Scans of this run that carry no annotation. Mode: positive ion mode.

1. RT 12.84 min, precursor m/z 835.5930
Peak m/z     rel. int.
=========================
835.5978     100
356.0977     20
384.2719     14
642.4222     14
614.4075     10
719.4493     9
341.0311     8
669.7772     7
274.0790     7
686.4407     7
356.0831     6
326.9688     5
505.3452     5
680.4678     5
803.5068     5
817.5173     5
103.0683     4
431.0874     4

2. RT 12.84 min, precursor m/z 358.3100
Peak m/z     rel. int.
=========================
358.3101     100
97.0677      44
187.0739     38
287.9162     34
274.2578     32
116.0501     27
145.1049     27
177.1333     27
311.1709     26
148.1136     24
228.1865     24
299.1668     23
165.1665     22
195.0566     22
257.1824     22
137.1341     20
188.1503     20
235.1339     20

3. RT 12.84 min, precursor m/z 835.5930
Peak m/z     rel. int.
=========================
835.6042     100
705.4915     11
357.0721     9
580.1437     7
705.4424     7
589.7338     6
716.4409     6
356.0887     6
371.1055     6
607.5304     6
355.0693     5
609.4493     5
430.1057     5
283.0409     4
679.4529     4
514.3472     4
636.3594     4
338.2003     4

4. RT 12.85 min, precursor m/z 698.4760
Peak m/z     rel. int.
=========================
664.4419     100
664.9269     76
664.9536     73
598.9153     72
670.4449     68
620.4210     66
665.4446     61
665.9437     56
664.4158     47
598.3951     47
670.4647     42
620.4008     36
614.3478     35
642.4210     34
682.4131     33
322.2057     28
492.0819     26
620.9166     25

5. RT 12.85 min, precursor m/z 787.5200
Peak m/z     rel. int.
=========================
787.5242     100
642.4279     7
573.3799     6
620.9073     5
117.0898     3
249.1438     3
369.0516     3
758.5082     3
770.0571     2
515.2564     2
519.2596     2
655.4960     2
659.7634     2
732.4222     2
760.6825     2
202.0911     2
664.9369     2
383.9485     2

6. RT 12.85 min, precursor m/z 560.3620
Peak m/z     rel. int.
=========================
519.2546     100
284.9476     88
560.3634     86
397.3380     55
520.2661     55
501.6796     41
233.1470     39
537.6885     35
376.2746     32
514.3853     32
544.5904     32
133.0944     31
430.2594     30
282.1547     28
275.1840     27
398.9973     27
438.3185     27
173.1266     22

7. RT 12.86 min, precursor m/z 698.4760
Peak m/z     rel. int.
=========================
664.4369     100
664.9427     76
670.4467     66
516.8535     46
141.1617     38
670.9426     34
670.1013     27
597.4346     26
559.4764     24
665.4550     20
687.5480     20
252.1417     19
269.8573     19
370.2228     19
415.2174     19
601.5027     19
373.1978     18
411.2401     18

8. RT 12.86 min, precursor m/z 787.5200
Peak m/z     rel. int.
=========================
787.5263     100
737.5175     5
439.8173     4
599.4036     3
570.0873     3
618.4351     3
619.3967     3
672.4956     3
561.4835     2
419.9401     2
405.2884     2
471.3989     2
598.9016     2
231.1902     2
117.0956     2
598.4894     2
643.9166     2
443.0879     2

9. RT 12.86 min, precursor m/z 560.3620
Peak m/z     rel. int.
=========================
377.0974     100
520.2732     89
543.4351     75
222.1202     69
514.3994     59
175.1440     57
532.3615     51
497.3468     49
373.7415     46
524.3746     41
102.0712     39
364.2529     39
405.2026     39
497.3224     39
519.2538     39
234.9552     38
173.0979     36
223.1899     36

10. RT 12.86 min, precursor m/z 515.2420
Peak m/z     rel. int.
=========================
363.1705     100
347.2930     67
299.1235     41
365.2024     23
385.2237     22
419.2280     21
434.4262     20
165.1001     19
394.7246     19
419.2542     19
150.0363     17
361.2788     17
471.1336     17
67.0566      17
292.1669     17
352.3465     17
460.3725     17
488.3811     17

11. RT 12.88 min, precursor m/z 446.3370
Peak m/z     rel. int.
=========================
99.1016      100
346.2818     60
406.3235     58
405.3092     43
216.0737     33
243.9430     31
80.0268      26
155.0028     24
297.2180     23
147.1188     22
299.0888     22
341.0140     22
345.3337     22
404.2128     22
405.2663     22
247.2015     20
283.2637     20
406.3009     20

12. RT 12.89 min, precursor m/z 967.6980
Peak m/z     rel. int.
=========================
967.6937     100
771.0342     6
831.5444     3
635.3110     3
661.5056     3
793.3336     3
786.8525     3
499.3486     2
950.3080     2
426.2375     2
600.5647     2
886.9938     2
959.1021     2
273.6940     2
117.0527     2
708.9358     2
356.2084     2
413.3844     2

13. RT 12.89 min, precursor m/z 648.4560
Peak m/z     rel. int.
=========================
117.0923     100
175.1275     76
576.3845     73
108.0861     67
648.4635     60
291.2113     53
211.1793     43
545.9064     41
636.3917     41
589.4357     40
620.8993     40
220.1122     36
173.1491     33
291.1967     33
507.3917     33
118.0913     31
134.0928     30
322.1785     30

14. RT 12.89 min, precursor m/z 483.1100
Peak m/z     rel. int.
=========================
163.0070     100
443.3162     92
443.1485     76
466.4416     55
447.3385     46
399.1648     39
165.1317     36
128.0687     31
142.0925     30
398.0195     30
436.4581     30
221.0721     29
455.7558     29
465.3958     27
215.1119     26
205.0482     25
133.0868     24
195.1012     24

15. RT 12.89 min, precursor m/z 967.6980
Peak m/z     rel. int.
=========================
967.6926     100
896.6290     4
420.2377     3
576.3782     3
740.9645     3
755.0919     3
751.4904     3
587.5032     2
926.9844     2
598.8867     2
445.2921     2
934.1244     2
786.8535     2
626.7250     2
186.1273     2
787.3947     2
215.1423     2
650.5892     2

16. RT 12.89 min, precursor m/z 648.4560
Peak m/z     rel. int.
=========================
648.4562     100
562.3499     31
416.7021     28
532.3501     25
177.0539     23
577.9110     23
292.2309     20
547.3445     20
607.3781     18
620.9142     18
255.0707     18
485.1263     18
551.5300     16
291.2177     15
385.7803     15
364.1861     14
608.4705     14
133.0806     13

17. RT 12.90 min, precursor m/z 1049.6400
Peak m/z     rel. int.
=========================
1049.6278    100
554.8943     3
966.3235     2
179.1228     2
979.0059     1
64.9757      1
881.4258     1
935.4949     1
539.3275     1
957.2025     1
1040.2860    1
369.1942     1
384.2466     1
584.7169     1
928.0545     1
1018.4684    1
1033.0945    1

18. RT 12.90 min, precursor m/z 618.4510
Peak m/z     rel. int.
=========================
576.3760     100
178.1144     40
577.3741     36
555.3553     34
532.3585     30
576.8755     26
437.1007     25
358.7884     24
89.0663      22
306.2085     19
578.4459     19
343.0327     17
530.3698     17
392.2581     17
117.0943     16
591.4636     16
598.8896     16
271.1108     15

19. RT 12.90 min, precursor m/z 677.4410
Peak m/z     rel. int.
=========================
537.4902     100
655.0840     27
554.8668     25
489.3542     23
563.2811     22
330.3091     20
457.3333     20
576.3713     19
576.8923     19
335.1405     18
564.6345     17
175.1371     16
356.1534     16
524.7847     16
650.0710     16
154.0467     15
598.3961     15
137.0875     15

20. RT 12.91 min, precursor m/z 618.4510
Peak m/z     rel. int.
=========================
157.1356     100
532.3541     97
576.4210     52
292.1940     44
392.2859     44
554.3940     44
293.1927     40
576.3731     39
413.3353     37
317.9973     36
499.8366     36
575.4532     36
219.1037     35
584.4030     35
171.0784     29
326.0982     28
577.8674     28
576.8952     26

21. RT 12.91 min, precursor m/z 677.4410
Peak m/z     rel. int.
=========================
537.4896     100
470.0230     60
500.4398     22
537.5114     20
654.7653     19
490.3095     19
490.3678     16
133.0809     14
527.2875     14
191.1466     14
405.4504     13
516.2812     13
606.6194     13
213.1083     12
358.2478     12
563.8589     12
591.2494     12
606.4238     12

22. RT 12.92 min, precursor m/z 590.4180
Peak m/z     rel. int.
=========================
250.1463     100
250.1308     57
532.3728     44
171.0662     43
389.2477     41
306.1742     40
555.4413     35
291.1611     31
554.4296     29

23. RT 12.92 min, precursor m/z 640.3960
Peak m/z     rel. int.
=========================
227.2464     100
636.0848     98
183.1091     68
528.2347     66
572.8431     64
117.0889     58
583.3072     58
596.3780     58
605.4420     58
221.1467     56
364.2125     56
425.7835     52
429.3124     52
103.0729     50
146.0923     50
255.2214     50
284.1332     44
622.5110     44

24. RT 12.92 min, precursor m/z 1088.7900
Peak m/z     rel. int.
=========================
963.3302     100
554.3796     96
654.3851     63
80.9499      57
1025.4843    57
554.8704     48
786.8440     48
783.3479     46
767.4835     43
804.5963     43
1020.8953    43
752.5504     41
606.9199     39
772.4236     39

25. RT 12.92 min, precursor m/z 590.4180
Peak m/z     rel. int.
=========================
532.8769     100
554.4460     86
532.3395     61
532.8606     52
189.1264     49
195.1227     48
306.1607     48
265.0721     43
383.3258     39
554.8803     36
250.1526     35
115.0749     34
336.1070     31
477.3828     31
508.9738     31
509.7827     31
299.2863     30
373.7922     30

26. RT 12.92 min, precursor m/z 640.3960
Peak m/z     rel. int.
=========================
510.8623     100
550.3936     86
554.8767     80
166.0989     79
613.4290     61
554.3698     55
532.3507     54
594.4709     46
225.1149     45
203.1590     43
353.1672     41
474.1541     41
636.6738     41
238.0638     38
289.0285     38
475.2817     38
477.0724     38
532.8474     38

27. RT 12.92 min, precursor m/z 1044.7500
Peak m/z     rel. int.
=========================
1044.7380    100
686.2201     3
465.3630     3
532.3174     3
369.2754     2
397.1299     2
513.3095     2
740.5679     2
736.3654     2
758.5835     2
660.5967     2
373.2637     2
890.5875     2
186.1124     2
532.8497     2
1009.7003    2
387.2779     1
978.0010     1

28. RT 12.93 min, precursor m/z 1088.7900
Peak m/z     rel. int.
=========================
1088.7783    100
608.5169     19
937.2900     9
833.1754     7
1007.9283    6
797.5532     6
1071.8143    6
435.3365     6
370.1893     5
435.3236     5
532.3563     5
1042.7023    5
693.6800     5
815.5123     5
976.7071     5
1071.4148    5

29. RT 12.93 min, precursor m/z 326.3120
Peak m/z     rel. int.
=========================
285.0997     100
285.1089     74
85.1054      61
88.0773      60
69.0741      58
102.0866     56
207.1020     53
285.3019     51
243.1152     47
221.2307     45
123.0285     41
131.0137     39
130.9448     38
144.1358     37
185.1240     37
281.0471     37
98.9906      35
216.1790     35

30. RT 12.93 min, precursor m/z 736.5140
Peak m/z     rel. int.
=========================
101.0708     100
318.2012     76
553.3748     51
525.3080     45
624.2767     38
101.0568     36
445.7725     36
501.8775     34
648.3130     34
442.2783     32
546.0505     32
589.0225     32
234.1379     30
89.0678      28
373.2426     28
481.3778     28
665.6567     28
387.2207     27

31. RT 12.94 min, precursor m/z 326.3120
Peak m/z     rel. int.
=========================
102.0955     100
116.1160     78
129.0820     74
116.1057     70
219.1260     57
97.1021      50
143.0076     48
102.0900     39
184.2003     38
144.1343     35
289.2854     33
207.1131     32
81.0744      31
117.1207     31
182.8295     30
285.0987     29
170.1092     26
154.0500     25

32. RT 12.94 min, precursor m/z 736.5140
Peak m/z     rel. int.
=========================
736.5052     100
499.3316     23
594.3619     14
654.9724     14
678.3018     12
214.1292     10
598.8885     8
527.4835     8
533.6602     8
622.4242     8
224.2334     7
449.2876     7
309.0924     6
527.7745     6
577.4226     6
464.0426     6
585.2617     6
651.4728     6

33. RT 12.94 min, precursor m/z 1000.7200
Peak m/z     rel. int.
=========================
1000.7335    100
510.8508     8
711.1400     6
787.5203     6
786.6086     6
932.6412     5
203.0966     5
931.5609     5
852.5351     4
309.1791     4
756.4800     4
308.1171     4
644.7509     4
756.4582     3
622.4510     3
859.8922     3
964.7374     3
303.1913     3

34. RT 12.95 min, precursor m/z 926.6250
Peak m/z     rel. int.
=========================
749.4569     100
713.8129     81
879.5231     71
679.4814     56
740.5612     54
615.3542     52
602.4740     48
681.5101     48
521.3811     46
842.0882     46
918.5550     44
919.5970     44
759.4578     42
837.0454     42
863.5033     42
812.8361     40
886.1683     40
410.2047     38

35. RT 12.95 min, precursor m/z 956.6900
Peak m/z     rel. int.
=========================
956.6805     100
857.7556     2
361.1976     2
587.3334     2
875.5104     2
201.1161     2
475.3444     2
953.4571     1
927.1139     1
812.9255     1
669.9410     1
712.8670     1
227.1961     1
427.2819     1
771.5515     1
864.6572     1
885.9602     1
564.3864     1

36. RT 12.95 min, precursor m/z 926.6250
Peak m/z     rel. int.
=========================
926.6219     100
885.6361     2
449.6969     2
550.2456     2
607.2078     2
299.8051     2
774.4456     2
403.3528     2
354.2556     1
478.3086     1
643.7648     1
683.1522     1
366.1968     1
179.0560     1

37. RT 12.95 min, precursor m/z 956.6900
Peak m/z     rel. int.
=========================
956.6960     100
799.5780     6
929.6107     5
873.5033     4
680.2125     4
177.1177     3
227.1997     3
445.2944     3
416.0449     3
737.8954     2
742.8900     2
774.5364     2
811.9530     2
876.1846     2
585.4611     2
746.5795     2
757.4362     2
914.4562     2

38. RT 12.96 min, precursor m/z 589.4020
Peak m/z     rel. int.
=========================
488.8272     100
210.2353     85
292.1259     72
407.2014     70
574.0028     62
505.3096     55
566.3229     53
383.2795     47
327.6684     43
488.3323     43
529.2537     43
415.1870     40
439.7744     40
476.8799     40
549.3711     40
278.1834     38
338.9687     38
467.3165     38

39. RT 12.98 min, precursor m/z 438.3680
Peak m/z     rel. int.
=========================
210.1507     100
128.0718     62
182.1602     17
111.0470     17
182.1501     14
100.0741     6
211.1457     6
111.0405     6
211.1602     5

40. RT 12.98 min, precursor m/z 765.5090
Peak m/z     rel. int.
=========================
765.5108     100
450.2445     5
614.9376     2
650.4835     2
117.0538     2
481.2405     2
117.0591     2
164.0123     2
665.9485     2
115.0728     2
59.0508      2
233.1747     2
532.0651     2
724.5834     1
739.5148     1
253.1104     1
436.6878     1
568.2722     1

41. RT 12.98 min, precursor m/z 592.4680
Peak m/z     rel. int.
=========================
145.1133     100
306.9943     80
197.0878     76
565.7789     74
304.1154     63
177.1230     57
123.9475     55
510.3011     55
409.2383     53
103.0795     49
104.1039     47
337.1956     47
552.3340     45
90.0634      43
419.3087     43
147.1044     41
228.9661     41
319.2238     41

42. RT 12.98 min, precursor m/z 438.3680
Peak m/z     rel. int.
=========================
210.1488     100
128.0720     47
182.1545     36
111.0462     27
211.1592     10
211.1472     7
100.1170     5
100.0743     5

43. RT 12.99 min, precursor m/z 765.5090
Peak m/z     rel. int.
=========================
765.5058     100
590.5242     6
500.3266     6
370.1984     5
504.1171     5
733.6185     5
550.3979     4
508.2104     4
758.0673     4
654.1405     3
564.2213     3
647.9998     3
321.0964     3
631.4695     3
725.5400     3
371.3306     2
559.2847     2
639.1116     2

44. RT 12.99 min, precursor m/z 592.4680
Peak m/z     rel. int.
=========================
177.1273     100
211.0954     90
157.1184     78
212.2105     78
337.1972     78
390.3120     78
69.0442      67
421.3852     59
156.0742     55
303.1403     53
183.0686     51
280.1519     51
511.8028     51
294.1422     49
534.3771     49
87.0791      47
291.2218     47
400.3786     47

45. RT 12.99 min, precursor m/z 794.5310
Peak m/z     rel. int.
=========================
794.5363     100
650.8051     2
647.5704     1
594.3925     1
651.8282     1
507.0284     1
782.9155     1
547.5267     1
394.1909     1
741.2183     1
774.8161     1
197.1516     1
636.4597     1
746.7124     1
535.1263     1
735.4460     1
769.5168     1
123.0716     1

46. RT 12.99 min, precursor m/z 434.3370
Peak m/z     rel. int.
=========================
238.2070     100
230.0614     51
364.3416     45
377.2177     42
123.1209     40
316.3032     38
82.9457      35
253.0680     35
275.2420     35
246.9956     32
73.0453      31
394.3439     31
247.0922     29
229.0868     28
393.3260     28

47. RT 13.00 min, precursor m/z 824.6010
Peak m/z     rel. int.
=========================
824.6066     100
721.5102     3
293.1852     3
620.7934     2
770.9291     2
408.0283     2
59.0508      2
573.4183     2
679.5624     2
150.0923     2
525.4083     2
741.5751     2
803.0217     2
807.5719     2
460.3795     2
542.3945     2
741.5505     2
560.3597     2

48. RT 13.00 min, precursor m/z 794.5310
Peak m/z     rel. int.
=========================
794.5369     100
766.0364     2
115.0831     1
727.4896     1
713.8679     1
765.5263     1
757.0207     1
790.1307     1
638.3740     1
495.0507     1
712.9649     1
301.2729     1
505.3191     1
596.1627     1
397.3430     1
564.3527     1
623.8030     1
683.6949     1

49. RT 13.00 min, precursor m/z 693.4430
Peak m/z     rel. int.
=========================
693.4362     100
280.2821     45
586.0637     35
604.2736     23
573.2592     23
117.0924     20
253.1487     14
524.2061     14
101.0643     13
587.3768     12
539.8408     11
653.3877     11
653.2716     11
636.1248     10
623.7617     10
648.4365     10
250.1818     9
265.2562     9

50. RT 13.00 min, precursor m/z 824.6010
Peak m/z     rel. int.
=========================
824.6070     100
115.0785     7
97.0710      7
762.5904     6
81.0309      5
301.9731     5
147.1015     5
589.2701     5
792.5428     4
371.1181     4
543.6747     4
636.4462     4
108.0571     4
152.1110     3
467.3002     3
808.5491     3
144.9983     3
364.0667     3

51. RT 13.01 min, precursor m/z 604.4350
Peak m/z     rel. int.
=========================
355.0875     100
485.3085     83
267.1653     66
341.3144     41
160.0427     38
264.1691     38
379.2047     33
547.2209     33
371.6847     32
253.1625     30
394.3670     30
521.2596     30
426.9865     29
385.0422     28
570.7654     28
588.4185     28
226.1216     26
278.0566     26

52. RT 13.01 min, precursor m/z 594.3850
Peak m/z     rel. int.
=========================
559.4200     100
166.0881     68
577.3834     67
407.2477     41
483.3452     37
512.9780     36
266.1273     35
283.1913     35
433.3023     35
117.0708     31
283.1620     31
576.4659     31
195.0958     30
170.0473     26
346.1242     26
409.7392     26
447.3235     26
462.2600     26

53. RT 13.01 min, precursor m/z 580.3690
Peak m/z     rel. int.
=========================
580.3617     100
233.1769     44
179.1315     43
89.0614      34
539.3654     34
341.0059     33
577.4099     30
517.4175     27
396.7528     23
475.9958     23
535.4188     21
198.1331     20
257.2205     20
360.2193     16
465.0030     16
473.7057     16
475.0096     16
281.0436     16

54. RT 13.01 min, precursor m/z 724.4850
Peak m/z     rel. int.
=========================
724.4857     100
691.9274     10
391.1671     7
108.0595     7
685.4554     7
661.6677     6
462.2004     5
117.0945     5
678.3475     5
486.9980     5
438.2777     5
564.9419     5
683.5237     5
652.4276     4
333.2713     4
526.8499     4
684.9299     4
135.1198     4

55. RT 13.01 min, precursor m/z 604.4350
Peak m/z     rel. int.
=========================
264.1576     100
435.3503     87
367.0713     72
575.4004     63
133.0846     61
489.4744     61
413.2778     52
157.0920     50
586.3076     50
207.0188     48
563.3170     48
422.2888     46
574.3848     46
576.3483     46
587.3486     46
320.1805     43
382.3672     43
410.2440     43

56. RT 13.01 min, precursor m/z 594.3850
Peak m/z     rel. int.
=========================
417.2620     100
417.4003     94
459.4274     86
556.4495     81
354.8856     72
105.0691     69
311.3189     64
429.2774     64
288.0943     61
423.1963     58
537.2518     58
59.0520      56
328.3392     53

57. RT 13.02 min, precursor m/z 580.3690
Peak m/z     rel. int.
=========================
302.0898     100
59.0524      47
479.0407     40
540.4701     38
463.1895     36
267.1269     34
539.3829     34
267.0755     29
117.0978     28
477.3784     28
409.0307     26
459.9819     25
464.2654     24
490.3749     24
207.0365     23
246.1187     23
354.2358     23
517.8353     23

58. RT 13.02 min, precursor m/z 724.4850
Peak m/z     rel. int.
=========================
724.4833     100
571.0419     29
242.9657     13
469.5608     13
669.3882     12
703.4435     11
710.5601     11
651.3959     10
127.0758     9
319.1065     9
497.3586     9
521.1509     9
695.4268     9
175.1288     8
579.3036     8
639.4535     8
649.1337     8
133.0857     7

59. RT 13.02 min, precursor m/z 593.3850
Peak m/z     rel. int.
=========================
575.4654     100
534.4617     93
105.9997     75
541.2358     73
558.4319     60
309.3264     56
335.2227     56
544.3721     49
476.7889     47
329.1805     45
388.7271     45
548.3426     45
328.1945     44
336.2203     44
381.4355     44
584.5380     44
71.0856      42
400.2698     40

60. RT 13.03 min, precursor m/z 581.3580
Peak m/z     rel. int.
=========================
581.3599     100
223.1251     15
472.3123     14
535.3226     14
341.3184     13
467.7920     12
101.0643     12
536.1395     12
536.2966     12
439.2834     10
206.1525     9
282.2778     9
289.0784     9
326.9851     9
471.2709     9
329.1702     9
296.2226     9
313.2780     9

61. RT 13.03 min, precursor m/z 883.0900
Peak m/z     rel. int.
=========================
875.5067     100
658.4681     79
707.9722     73
679.4824     67
210.1539     60
475.0093     58
798.3504     58
409.3426     50
473.1588     50
563.5718     50
816.1791     50
847.3585     48
654.7635     46
578.2587     44
754.8237     44
175.1324     42
233.1802     38
403.0672     38

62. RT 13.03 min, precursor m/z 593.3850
Peak m/z     rel. int.
=========================
311.2309     100
370.1605     73
531.4954     73
368.2401     64
558.4651     64
308.1826     58
326.9119     58
547.4238     58
515.5029     56
576.8748     56
349.1915     51
328.1531     49
177.0089     44
179.1076     44
563.3638     44
565.4866     44
109.1005     42
117.0845     42

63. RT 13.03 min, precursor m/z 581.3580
Peak m/z     rel. int.
=========================
534.5164     100
520.3859     81
368.4125     71
540.3442     71
224.1695     63
553.0118     62
166.1229     48
211.1006     48
340.9940     48
225.0760     46
353.2078     46
191.0964     44
506.3346     40
247.0414     38
339.1070     38
342.0156     38
381.0677     38
397.2974     38

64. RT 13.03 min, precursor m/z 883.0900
Peak m/z     rel. int.
=========================
883.0948     100
652.3959     8
609.4509     6
743.5209     6
861.5672     5
591.6721     5
854.0547     5
286.6949     5
752.1463     4
798.4608     4
493.8297     3
684.4067     3
317.2456     3
583.3999     3
605.4373     3
819.6414     3
579.4844     2
697.5437     2

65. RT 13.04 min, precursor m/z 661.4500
Peak m/z     rel. int.
=========================
460.3433     100
642.0809     82
489.3232     56
331.2224     46
487.3662     44
408.3098     40
219.7922     33
437.2766     33
183.0072     32
278.1362     32
620.4427     31
255.1619     29
350.1927     29
71.0830      28
412.3160     28
174.9987     27
281.1565     27
587.3510     27

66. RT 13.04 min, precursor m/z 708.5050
Peak m/z     rel. int.
=========================
159.1435     100
157.1104     86
699.9988     57
395.1696     56
608.3933     50
273.2436     47
679.9209     47
423.1949     41
633.3450     41
396.1993     40
566.1539     39
416.2632     37
431.3483     37
607.3995     37
117.0938     36
273.1881     34
233.1666     33
369.2608     33

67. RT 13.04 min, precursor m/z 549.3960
Peak m/z     rel. int.
=========================
247.1430     100
387.2314     88
320.1344     81
377.3050     60
467.2764     60
281.3009     58
486.3179     58
256.1122     56
317.1847     51
444.2646     51
95.0890      49
193.1885     49
321.1764     49
445.2664     49
450.3491     49
527.8247     49
532.3280     49
487.3470     46

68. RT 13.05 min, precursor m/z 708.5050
Peak m/z     rel. int.
=========================
708.5076     100
233.1843     50
664.4589     47
552.3361     43
175.1393     41
59.0476      39
607.3950     39
294.1451     35
210.1513     34
593.4611     29
111.1193     27
674.3627     26
353.2308     25
283.2627     24
569.8630     24
608.4006     24
140.0345     23
392.2338     23

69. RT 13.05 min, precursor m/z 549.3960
Peak m/z     rel. int.
=========================
295.2297     100
393.1998     92
508.4058     90
236.1400     80
532.3949     72
291.2238     66
295.2402     64
247.1331     61
473.4019     55
280.1470     51
107.0506     49
265.1454     49
354.9634     47
115.0384     45
185.1641     45
163.1461     43
183.1170     41
210.1856     41

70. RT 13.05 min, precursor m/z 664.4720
Peak m/z     rel. int.
=========================
647.4807     100
391.4212     80
551.0951     80
313.2882     67
224.1756     61
582.9810     61
596.4041     57
619.2777     57
496.2773     54
133.0834     52
303.1232     52
396.2863     52
503.3044     52
630.4847     50
411.3460     48
602.3928     48
342.6792     46
465.3503     46

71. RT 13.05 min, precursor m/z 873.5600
Peak m/z     rel. int.
=========================
873.5576     100
311.1982     3
845.0640     2
413.1249     2
805.3911     2
685.3720     2
830.5514     2
745.4467     2
550.3771     1
832.9880     1
646.3417     1
171.1375     1
490.4581     1
541.3584     1
699.9502     1
741.2972     1
783.1884     1
805.6949     1

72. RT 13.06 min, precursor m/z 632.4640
Peak m/z     rel. int.
=========================
586.4600     100
164.0816     66
447.2899     51
123.1262     49
604.2809     47
573.4409     45
604.4241     35
572.3538     34
132.0450     33
371.1775     32
469.3878     32
165.1027     30
453.3646     30
339.1162     27
525.3949     27
595.3964     27
597.3751     27
461.2636     26

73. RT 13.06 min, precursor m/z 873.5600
Peak m/z     rel. int.
=========================
873.5519     100
246.1081     9
855.6895     8
472.3573     8
777.5631     5
439.2376     4
156.1169     4
227.1950     4
389.2633     4
272.2543     4
816.6865     4
821.5450     4
631.9112     3
856.0614     3
481.2733     3
839.0610     3
864.5822     3
313.1978     3

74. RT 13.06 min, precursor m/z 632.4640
Peak m/z     rel. int.
=========================
549.4532     100
587.3805     92
376.2484     73
367.1257     69
615.4977     55
597.4651     52
447.3254     44
293.1992     40
317.2840     38
553.2102     38
362.2296     37
147.1159     36
101.0720     34
264.1546     33
553.3996     33
546.8707     32
233.1122     30
306.2115     29

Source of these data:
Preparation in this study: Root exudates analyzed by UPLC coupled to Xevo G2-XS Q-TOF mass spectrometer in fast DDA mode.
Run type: pooled QC
Project: CoverCrop RootExudates LCMS/MS DDA
Repository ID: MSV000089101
